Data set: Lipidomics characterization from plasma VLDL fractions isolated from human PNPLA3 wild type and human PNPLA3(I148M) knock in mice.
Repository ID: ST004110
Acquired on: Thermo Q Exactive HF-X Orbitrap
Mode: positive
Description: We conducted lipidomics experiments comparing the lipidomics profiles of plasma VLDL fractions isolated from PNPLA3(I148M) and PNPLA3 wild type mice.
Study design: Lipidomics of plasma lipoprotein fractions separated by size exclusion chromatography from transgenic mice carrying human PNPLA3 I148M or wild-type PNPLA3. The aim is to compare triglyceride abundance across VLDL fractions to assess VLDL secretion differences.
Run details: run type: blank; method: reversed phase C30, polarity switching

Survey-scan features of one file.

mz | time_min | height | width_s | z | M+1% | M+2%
294.2277 | 17.96 | 1.1e5 | 11 | - | - | -
209.1648 | 17.97 | 1.5e5 | 15 | - | - | -
744.5930 | 17.97 | 1.5e5 | 4 | - | - | -
309.1674 | 17.97 | 1.3e5 | 6 | - | - | -
224.8688 | 17.97 | 1.2e5 | 8 | - | - | -
499.4039 | 17.97 | 1.1e5 | 3 | - | - | -
293.1969 | 17.97 | 1.0e5 | 17 | - | - | -
281.2335 | 17.98 | 1.2e5 | 32 | - | - | -
757.6938 | 17.98 | 1.1e5 | 18 | - | - | -
522.5078 | 17.98 | 9.6e4 | 4 | - | - | -
263.1866 | 18.00 | 1.4e5 | 13 | - | - | -
218.1081 | 18.00 | 1.2e5 | 11 | - | - | -
274.2013 | 18.01 | 1.2e5 | 16 | - | - | -
217.1196 | 18.01 | 1.1e5 | 11 | - | - | -
987.8458 | 18.03 | 1.6e5 | 4 | - | - | -
343.2458 | 18.03 | 1.2e5 | 63 | - | - | -
311.1445 | 18.03 | 1.2e5 | 14 | - | - | -
667.6630 | 18.03 | 1.2e5 | 18 | - | - | -
668.6181 | 18.03 | 9.9e4 | 8 | - | - | -
256.0870 | 18.03 | 9.2e4 | 6 | - | - | -
335.2554 | 18.04 | 9.5e4 | 7 | - | - | -
212.1757 | 18.06 | 1.2e5 | 50 | - | - | -
557.4460 | 18.06 | 1.1e5 | 24 | - | - | -
337.1605 | 18.06 | 1.1e5 | 21 | - | - | -
392.2876 | 18.07 | 1.4e5 | 15 | - | - | -
245.1720 | 18.07 | 1.3e5 | 16 | - | - | -
751.6327 | 18.10 | 1.5e5 | 31 | - | - | -
261.2423 | 18.10 | 1.3e5 | 19 | - | - | -
320.2559 | 18.10 | 1.2e5 | 8 | - | - | -
496.3848 | 18.10 | 1.1e5 | 7 | - | - | -
759.6742 | 18.10 | 1.0e5 | 10 | - | - | -
248.1868 | 18.12 | 1.3e5 | 47 | - | - | -
240.1530 | 18.12 | 1.3e5 | 50 | - | - | -
228.1169 | 18.12 | 1.1e5 | 26 | - | - | -
275.1467 | 18.12 | 9.6e4 | 14 | - | - | -
243.0194 | 18.12 | 9.0e4 | 5 | - | - | -
210.0985 | 18.13 | 1.2e5 | 8 | - | - | -
251.2230 | 18.15 | 1.3e5 | 32 | - | - | -
689.6436 | 18.15 | 1.2e5 | 26 | - | - | -
349.2343 | 18.15 | 1.1e5 | 8 | - | - | -
241.1547 | 18.15 | 8.6e4 | 6 | - | - | -
331.2091 | 18.16 | 1.5e5 | 182 | - | - | -
263.1866 | 18.16 | 1.5e5 | 99 | - | - | -
291.2538 | 18.16 | 1.3e5 | 11 | - | - | -
367.1708 | 18.16 | 1.3e5 | 7 | - | - | -
535.5026 | 18.16 | 1.1e5 | 9 | - | - | -
338.1080 | 18.18 | 1.4e5 | 59 | - | - | -
279.1574 | 18.18 | 1.4e5 | 48 | - | - | -
210.0852 | 18.18 | 1.3e5 | 4 | - | - | -
703.5403 | 18.19 | 1.2e5 | 8 | - | - | -
499.4041 | 18.19 | 1.2e5 | 11 | - | - | -
723.5157 | 18.19 | 9.8e4 | 9 | - | - | -
353.2298 | 18.21 | 1.2e5 | 13 | - | - | -
274.2014 | 18.21 | 1.1e5 | 31 | - | - | -
381.3404 | 18.22 | 1.7e5 | 52 | - | - | -
229.1047 | 18.22 | 1.3e5 | 24 | - | - | -
264.1812 | 18.22 | 1.2e5 | 32 | - | - | -
267.1930 | 18.23 | 1.4e5 | 14 | - | - | -
706.5944 | 18.23 | 1.3e5 | 8 | - | - | -
271.1764 | 18.23 | 1.2e5 | 43 | - | - | -
339.2140 | 18.25 | 1.6e5 | 60 | - | - | -
251.1253 | 18.25 | 1.3e5 | 10 | - | - | -
293.1722 | 18.25 | 1.3e5 | 43 | - | - | -
814.7154 | 18.25 | 1.2e5 | 14 | - | - | -
341.1117 | 18.25 | 1.1e5 | 10 | - | - | -
531.5253 | 18.25 | 1.1e5 | 14 | - | - | -
287.1826 | 18.25 | 1.0e5 | 8 | - | - | -
313.2350 | 18.25 | 9.5e4 | 7 | - | - | -
277.2021 | 18.26 | 1.4e5 | 49 | - | - | -
413.3237 | 18.26 | 1.3e5 | 15 | - | - | -
564.5363 | 18.26 | 1.2e5 | 4 | - | - | -
329.1569 | 18.26 | 1.1e5 | 23 | - | - | -
407.3348 | 18.26 | 1.0e5 | 5 | - | - | -
309.1305 | 18.28 | 1.7e5 | 210 | - | - | -
496.3849 | 18.28 | 1.4e5 | 52 | - | - | -
360.3237 | 18.28 | 1.1e5 | 22 | - | - | -
759.6737 | 18.29 | 1.4e5 | 12 | - | - | -
341.1569 | 18.29 | 1.3e5 | 58 | - | - | -
349.2347 | 18.29 | 1.1e5 | 6 | - | - | -
238.1662 | 18.29 | 1.1e5 | 12 | - | - | -
301.1260 | 18.29 | 1.0e5 | 14 | - | - | -
770.6901 | 18.31 | 1.4e5 | 15 | - | - | -
606.6024 | 18.31 | 1.2e5 | 7 | - | - | -
272.1855 | 18.31 | 1.0e5 | 15 | - | - | -
948.9156 | 18.31 | 1.0e5 | 9 | - | - | -
265.1325 | 18.32 | 1.4e5 | 6 | - | - | -
432.2382 | 18.32 | 1.2e5 | 43 | - | - | -
281.1596 | 18.32 | 1.2e5 | 34 | - | - | -
732.5470 | 18.32 | 1.0e5 | 11 | - | - | -
222.1714 | 18.34 | 1.1e5 | 12 | - | - | -
217.1198 | 18.34 | 1.0e5 | 9 | - | - | -
307.1879 | 18.34 | 9.1e4 | 6 | - | - | -
263.1494 | 18.35 | 1.6e5 | 53 | - | - | -
744.6729 | 18.35 | 1.5e5 | 12 | - | - | -
209.1649 | 18.35 | 1.5e5 | 34 | - | - | -
320.2559 | 18.35 | 1.2e5 | 20 | - | - | -
281.2335 | 18.35 | 1.2e5 | 13 | - | - | -
281.1722 | 18.37 | 1.4e5 | 97 | - | - | -
549.5363 | 18.37 | 1.2e5 | 11 | - | - | -
740.5787 | 18.37 | 1.2e5 | 25 | - | - | -
211.1441 | 18.38 | 1.4e5 | 23 | - | - | -
210.0853 | 18.40 | 1.3e5 | 10 | - | - | -
466.3752 | 18.40 | 1.2e5 | 6 | - | - | -
286.2376 | 18.41 | 1.3e5 | 32 | - | - | -
249.1460 | 18.41 | 1.1e5 | 7 | - | - | -
1071.9397 | 18.41 | 9.6e4 | 11 | - | - | -
321.1666 | 18.41 | 9.5e4 | 10 | - | - | -
392.2879 | 18.42 | 1.3e5 | 38 | - | - | -
341.2299 | 18.42 | 1.2e5 | 26 | - | - | -
557.4460 | 18.42 | 1.1e5 | 31 | - | - | -
243.1704 | 18.42 | 8.7e4 | 7 | - | - | -
407.3349 | 18.44 | 1.3e5 | 8 | - | - | -
251.1253 | 18.44 | 1.2e5 | 25 | - | - | -
801.4946 | 18.44 | 1.1e5 | 17 | - | - | -
217.1199 | 18.44 | 8.9e4 | 9 | - | - | -
278.1601 | 18.45 | 1.5e5 | 28 | - | - | -
362.9262 | 18.45 | 1.2e5 | 4 | - | - | -
535.5022 | 18.47 | 1.3e5 | 8 | - | - | -
235.1915 | 18.47 | 1.2e5 | 26 | - | - | -
785.6880 | 18.47 | 1.1e5 | 16 | - | - | -
1011.9172 | 18.48 | 2.1e5 | 8 | 1 | 92 | -
409.3718 | 18.48 | 1.2e5 | 6 | - | - | -
233.2013 | 18.48 | 1.0e5 | 6 | - | - | -
1052.9474 | 18.50 | 1.5e5 | 7 | - | - | -
1025.9334 | 18.50 | 1.4e5 | 4 | - | - | -
429.3189 | 18.51 | 1.4e5 | 56 | - | - | -
295.2242 | 18.51 | 1.4e5 | 26 | - | - | -
210.0850 | 18.51 | 1.3e5 | 16 | - | - | -
245.1361 | 18.51 | 1.0e5 | 15 | - | - | -
275.1466 | 18.54 | 1.2e5 | 16 | - | - | -
337.1603 | 18.56 | 1.1e5 | 23 | - | - | -
315.1224 | 18.57 | 1.3e5 | 36 | - | - | -
790.5897 | 18.57 | 1.2e5 | 5 | - | - | -
365.1924 | 18.59 | 1.2e5 | 22 | - | - | -
759.6737 | 18.59 | 1.1e5 | 5 | - | - | -
203.1503 | 18.59 | 1.1e5 | 10 | - | - | -
211.0926 | 18.59 | 1.0e5 | 18 | - | - | -
325.2596 | 18.59 | 1.0e5 | 8 | - | - | -
315.2146 | 18.59 | 9.1e4 | 8 | - | - | -
293.1970 | 18.60 | 1.1e5 | 15 | - | - | -
305.1571 | 18.60 | 1.1e5 | 8 | - | - | -
354.2849 | 18.60 | 1.0e5 | 4 | - | - | -
875.7564 | 18.60 | 9.9e4 | 6 | - | - | -
373.1831 | 18.62 | 1.5e5 | 10 | - | - | -
413.3238 | 18.62 | 1.5e5 | 49 | - | - | -
327.2019 | 18.62 | 1.2e5 | 14 | - | - | -
301.1260 | 18.62 | 1.2e5 | 8 | - | - | -
364.3055 | 18.62 | 1.2e5 | 33 | - | - | -
240.1080 | 18.62 | 9.7e4 | 7 | - | - | -
637.6249 | 18.63 | 1.6e5 | 68 | - | - | -
409.2549 | 18.63 | 1.4e5 | 33 | - | - | -
207.1492 | 18.63 | 1.4e5 | 41 | - | - | -
747.5235 | 18.63 | 1.4e5 | 35 | - | - | -
215.1755 | 18.63 | 1.4e5 | 40 | - | - | -
321.2643 | 18.63 | 1.3e5 | 37 | - | - | -
406.2929 | 18.63 | 1.2e5 | 5 | - | - | -
243.0194 | 18.63 | 1.2e5 | 21 | - | - | -
278.2689 | 18.63 | 1.0e5 | 26 | - | - | -
497.4246 | 18.63 | 9.9e4 | 8 | - | - | -
204.1241 | 18.64 | 1.2e5 | 8 | - | - | -
766.7171 | 18.64 | 1.2e5 | 11 | - | - | -
510.4032 | 18.64 | 1.1e5 | 24 | - | - | -
706.5937 | 18.64 | 1.0e5 | 11 | - | - | -
277.2020 | 18.66 | 1.4e5 | 31 | - | - | -
212.1395 | 18.66 | 1.1e5 | 13 | - | - | -
266.1476 | 18.66 | 9.3e4 | 6 | - | - | -
270.1425 | 18.66 | 9.1e4 | 5 | - | - | -
549.5362 | 18.67 | 1.3e5 | 43 | - | - | -
995.9126 | 18.69 | 1.5e5 | 5 | - | - | -
360.3236 | 18.69 | 1.3e5 | 15 | - | - | -
1017.8937 | 18.70 | 1.5e5 | 6 | - | - | -
211.1442 | 18.70 | 1.1e5 | 4 | - | - | -
220.1057 | 18.70 | 9.5e4 | 4 | - | - | -
215.1389 | 18.70 | 8.8e4 | 7 | - | - | -
235.1915 | 18.72 | 1.4e5 | 13 | - | - | -
432.2384 | 18.72 | 1.1e5 | 7 | - | - | -
329.1568 | 18.72 | 1.1e5 | 7 | - | - | -
605.5992 | 18.73 | 2.2e5 | 133 | - | - | -
801.4952 | 18.73 | 1.2e5 | 9 | - | - | -
341.2300 | 18.73 | 1.1e5 | 9 | - | - | -
249.1336 | 18.73 | 1.1e5 | 9 | - | - | -
407.3349 | 18.73 | 1.1e5 | 8 | - | - | -
265.1324 | 18.75 | 1.4e5 | 19 | - | - | -
419.3152 | 18.75 | 1.3e5 | 10 | - | - | -
790.5888 | 18.76 | 1.1e5 | 6 | - | - | -
309.1672 | 18.79 | 1.2e5 | 24 | - | - | -
592.5675 | 18.79 | 1.1e5 | 11 | - | - | -
281.2335 | 18.79 | 1.1e5 | 35 | - | - | -
562.5757 | 18.79 | 1.1e5 | 11 | - | - | -
228.1456 | 18.81 | 1.5e5 | 9 | - | - | -
341.1116 | 18.81 | 1.2e5 | 21 | - | - | -
373.1832 | 18.81 | 1.2e5 | 14 | - | - | -
315.2148 | 18.81 | 9.0e4 | 6 | - | - | -
266.1475 | 18.82 | 1.5e5 | 11 | - | - | -
245.1361 | 18.82 | 1.2e5 | 11 | - | - | -
540.4114 | 18.82 | 1.1e5 | 8 | - | - | -
269.2106 | 18.82 | 1.1e5 | 8 | - | - | -
201.1235 | 18.82 | 9.5e4 | 7 | - | - | -
261.2423 | 18.83 | 1.3e5 | 18 | - | - | -
647.5594 | 18.83 | 1.2e5 | 6 | - | - | -
